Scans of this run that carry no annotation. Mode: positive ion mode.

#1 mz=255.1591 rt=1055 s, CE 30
213.776	88
174.952	86
147.855	92
126.768	94
119.415	78
99.763	82
71.601	83
57.563	83
54.610	100
50.676	89

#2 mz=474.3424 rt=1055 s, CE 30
268.212	17
177.697	19
88.112	100
81.625	18
66.184	17
63.440	17
59.060	24
52.456	20

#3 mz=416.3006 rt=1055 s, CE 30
131.185	21
112.197	24
102.128	29
88.112	100
61.614	17

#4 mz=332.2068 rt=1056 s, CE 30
108.879	45
88.979	46
88.112	100
62.936	43

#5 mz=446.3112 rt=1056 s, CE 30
276.799	19
151.956	19
102.128	32
88.112	100

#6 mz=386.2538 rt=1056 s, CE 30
102.127	39
88.112	100
85.911	19
75.085	16

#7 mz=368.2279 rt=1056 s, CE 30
178.981	78
51.874	87
50.820	100

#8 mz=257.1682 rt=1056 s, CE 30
257.167	100
78.893	17
63.039	20
56.922	20
55.047	21

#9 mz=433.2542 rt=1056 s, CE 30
223.126	26
222.227	36
199.815	33
136.888	33
93.929	26
88.112	55
59.060	100

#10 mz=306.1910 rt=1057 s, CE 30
251.225	92
133.232	86
120.589	84
114.898	85
96.330	97
76.139	100
59.432	100
55.516	75

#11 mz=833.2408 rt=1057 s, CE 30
605.584	5
360.029	6
359.029	5
356.072	12
355.067	18
344.979	4
341.017	5
300.062	8
299.063	14
285.012	4
281.053	5
239.095	7
225.044	6
221.086	6
185.077	12
184.073	100
149.045	10
88.112	6

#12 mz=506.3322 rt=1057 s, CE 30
376.237	18
189.148	14
151.178	15
88.112	100

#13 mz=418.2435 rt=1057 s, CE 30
126.840	27
102.128	34
88.112	100
74.097	37
58.933	30

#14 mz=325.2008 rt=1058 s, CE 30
123.080	89
88.112	97
80.986	90
69.960	100

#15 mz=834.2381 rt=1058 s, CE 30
764.358	10
676.090	11
605.583	17
360.031	12
357.069	26
356.069	26
355.071	30
299.061	14
291.927	10
285.007	11
239.095	16
225.043	11
221.085	10
186.077	15
185.076	15
184.074	100
149.045	12

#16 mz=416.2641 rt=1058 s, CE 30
166.159	18
88.913	16
88.112	100
59.060	20

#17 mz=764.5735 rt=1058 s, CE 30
721.987	6
226.275	6
195.844	6
102.128	100

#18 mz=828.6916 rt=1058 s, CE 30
556.827	32
250.254	100
184.074	34
113.059	41

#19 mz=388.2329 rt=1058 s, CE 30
127.899	12
102.127	14
88.112	100
74.096	16

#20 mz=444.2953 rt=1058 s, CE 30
335.386	27
286.096	30
238.886	27
102.127	34
88.112	100
87.043	30

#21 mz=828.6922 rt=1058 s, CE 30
382.991	5
251.256	7
250.253	9
184.073	100
124.155	4
105.924	4

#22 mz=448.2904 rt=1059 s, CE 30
417.869	10
105.912	13
102.128	16
88.112	100

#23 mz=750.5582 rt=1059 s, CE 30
705.508	4
88.112	100

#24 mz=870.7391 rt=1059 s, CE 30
354.662	69
206.706	52
184.074	100
151.695	49
146.617	56
144.738	56

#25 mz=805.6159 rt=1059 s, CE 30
805.616	100
745.595	4
701.603	3
231.968	1
212.255	2
184.073	7
125.004	1
100.950	1

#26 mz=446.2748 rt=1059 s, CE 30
132.479	17
129.617	16
115.463	15
102.128	33
88.112	100
76.608	15
59.061	15

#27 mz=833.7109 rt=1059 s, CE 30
356.070	13
355.071	22
227.892	11
221.084	14
185.077	14
184.073	100
149.045	12
111.115	10
88.112	21

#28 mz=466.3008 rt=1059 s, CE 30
322.781	49
221.180	37
97.065	43
88.112	100

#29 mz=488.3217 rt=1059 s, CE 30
450.714	28
207.006	27
191.181	29
88.112	100
59.060	35

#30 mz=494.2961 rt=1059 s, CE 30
321.492	55
164.723	58
131.219	57
119.523	63
102.127	67
91.419	59
75.549	69
66.617	60
64.148	64
59.060	100
56.949	74

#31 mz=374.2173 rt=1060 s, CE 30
192.089	23
179.215	23
131.017	23
98.976	24
88.112	100
74.097	36

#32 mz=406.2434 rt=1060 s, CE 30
312.289	22
238.264	21
237.811	24
110.842	22
102.128	24
88.112	100
87.894	24

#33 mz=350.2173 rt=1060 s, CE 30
157.242	100
58.076	88

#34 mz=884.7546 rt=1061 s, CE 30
278.107	25
169.990	24
114.839	24
102.128	100

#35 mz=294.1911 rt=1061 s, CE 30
194.949	84
193.124	100
64.261	84

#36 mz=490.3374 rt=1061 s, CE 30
191.061	18
151.803	22
149.481	17
88.112	100
80.428	17
78.567	21
59.060	49

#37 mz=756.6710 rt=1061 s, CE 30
184.075	37
123.998	33
113.060	100

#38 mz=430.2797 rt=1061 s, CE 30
302.942	28
276.313	29
256.994	26
88.112	100

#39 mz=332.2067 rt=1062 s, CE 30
178.189	47
154.088	48
126.157	45
100.005	50
88.112	100

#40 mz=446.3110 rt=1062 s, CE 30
102.128	43
88.112	100
60.064	18
59.060	22

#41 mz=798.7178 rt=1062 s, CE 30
442.033	11
340.896	12
250.252	78
197.788	13
184.074	26
155.080	13
98.001	13
88.112	100

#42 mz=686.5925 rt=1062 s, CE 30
82.579	100

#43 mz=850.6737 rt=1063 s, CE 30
850.673	100
761.087	1
647.291	1
567.028	1
243.045	1
184.074	2
111.874	1

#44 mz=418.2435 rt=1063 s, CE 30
327.938	19
103.884	16
88.112	100
59.060	22

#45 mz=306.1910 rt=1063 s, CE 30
251.899	85
234.766	76
130.104	79
116.903	100

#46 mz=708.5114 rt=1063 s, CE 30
663.455	41
608.396	13
607.391	84
551.327	100
495.265	88
463.745	13
439.204	15
215.750	10
212.174	12

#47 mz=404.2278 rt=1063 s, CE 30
151.346	16
124.320	14
90.175	15
88.112	100
85.531	15
71.228	16
63.043	17
59.060	20

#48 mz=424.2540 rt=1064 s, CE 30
206.942	59
133.086	85
89.060	60
88.112	100

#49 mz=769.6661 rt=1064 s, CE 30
296.361	61
278.216	62
267.225	70
227.027	58
184.074	100

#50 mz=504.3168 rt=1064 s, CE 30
294.694	19
102.127	27
88.112	100
59.061	29

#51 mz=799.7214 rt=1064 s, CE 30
490.696	42
437.296	40
184.073	93
135.158	49
88.112	100

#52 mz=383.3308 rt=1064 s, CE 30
383.330	100
342.668	16
190.202	15
182.015	15
80.047	16
51.038	19

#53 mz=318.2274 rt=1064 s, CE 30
113.060	64
99.044	100
97.065	92
94.113	70
89.881	62

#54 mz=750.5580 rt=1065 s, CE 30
88.112	100

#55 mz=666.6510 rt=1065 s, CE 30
575.147	94
528.587	84
222.006	88
182.510	87
154.398	95
131.667	87
103.188	100

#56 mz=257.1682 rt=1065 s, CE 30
257.167	100
210.335	18
203.570	13

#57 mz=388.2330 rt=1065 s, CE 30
305.156	10
222.116	12
176.106	12
88.112	100

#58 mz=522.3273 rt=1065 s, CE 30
326.400	33
278.492	39
88.112	100

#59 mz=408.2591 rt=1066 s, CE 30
258.042	94
247.279	74
113.060	100
88.112	81
72.070	74
65.886	83

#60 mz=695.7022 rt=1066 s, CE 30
88.112	100

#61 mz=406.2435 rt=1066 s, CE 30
229.269	28
216.636	31
121.547	27
88.112	100
86.650	32
78.147	29
66.294	26

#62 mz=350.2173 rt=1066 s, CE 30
182.139	84
164.014	92
160.588	86
114.050	84
87.618	100
81.436	87
74.857	92
72.231	100
72.140	92

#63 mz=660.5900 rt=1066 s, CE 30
660.595	100
333.235	14
322.631	16
110.833	17
84.361	15
73.510	62
71.610	14

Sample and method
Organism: Caenorhabditis elegans
MS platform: Thermo Orbitrap ID-X Tribrid
Study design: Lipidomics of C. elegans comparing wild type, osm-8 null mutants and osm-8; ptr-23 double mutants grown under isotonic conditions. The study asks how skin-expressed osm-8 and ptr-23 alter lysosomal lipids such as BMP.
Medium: NGM plates with OP50, 51 mM NaCl
Method: positive mode lipidomics, C18
Genotype: osm-8(dr170) mutant
Material: whole worms (day 1 adults)
Time: day 1 adult
Title: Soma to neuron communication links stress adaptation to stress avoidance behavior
